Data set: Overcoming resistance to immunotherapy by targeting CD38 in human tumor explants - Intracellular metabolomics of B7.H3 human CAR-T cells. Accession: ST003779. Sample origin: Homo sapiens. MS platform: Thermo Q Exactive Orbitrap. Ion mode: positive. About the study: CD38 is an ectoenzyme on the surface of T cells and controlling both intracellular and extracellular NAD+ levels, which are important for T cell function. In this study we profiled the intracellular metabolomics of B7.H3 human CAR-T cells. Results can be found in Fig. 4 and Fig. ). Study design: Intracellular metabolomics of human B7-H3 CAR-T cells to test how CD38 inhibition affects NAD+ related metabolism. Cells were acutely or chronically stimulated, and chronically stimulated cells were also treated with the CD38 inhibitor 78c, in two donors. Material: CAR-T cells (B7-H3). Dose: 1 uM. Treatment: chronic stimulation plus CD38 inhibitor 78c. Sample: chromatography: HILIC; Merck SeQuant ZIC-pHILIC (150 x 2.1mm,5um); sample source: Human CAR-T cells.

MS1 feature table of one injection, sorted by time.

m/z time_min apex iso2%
210.061 11.24 1.3e6 -
112.087 11.24 1.0e6 -
231.011 11.24 7.5e5 -
618.451 11.24 3.6e5 -
766.624 11.24 3.4e5 -
268.967 11.24 3.1e5 -
193.134 11.24 2.6e5 -
469.002 11.24 2.3e5 -
294.082 11.24 2.2e5 -
313.176 11.24 2.2e5 -
365.083 11.26 1.6e6 -
175.145 11.26 8.5e5 -
366.097 11.26 6.2e5 -
482.998 11.26 5.9e5 -
291.083 11.26 5.3e5 -
321.093 11.26 5.1e5 -
369.101 11.26 4.6e5 -
387.065 11.26 4.2e5 -
292.114 11.26 3.8e5 -
181.009 11.28 1.1e6 -
291.130 11.28 7.3e5 -
362.070 11.28 5.2e5 -
317.062 11.28 4.3e5 -
356.967 11.28 2.8e5 -
184.109 11.33 2.1e6 -
233.125 11.33 7.1e5 -
335.073 11.33 4.8e5 -
364.066 11.33 2.7e5 -
143.082 11.35 2.9e5 -
123.056 11.37 8.1e5 -
830.426 11.37 2.8e5 -
258.061 11.39 7.4e5 -
438.119 11.41 2.8e5 -
430.099 11.43 3.6e5 -
283.019 11.43 2.6e5 -
280.043 11.43 2.4e5 -
427.096 11.45 1.4e6 8
434.107 11.45 7.7e5 9
276.119 11.45 4.2e5 -
431.103 11.47 1.4e6 8
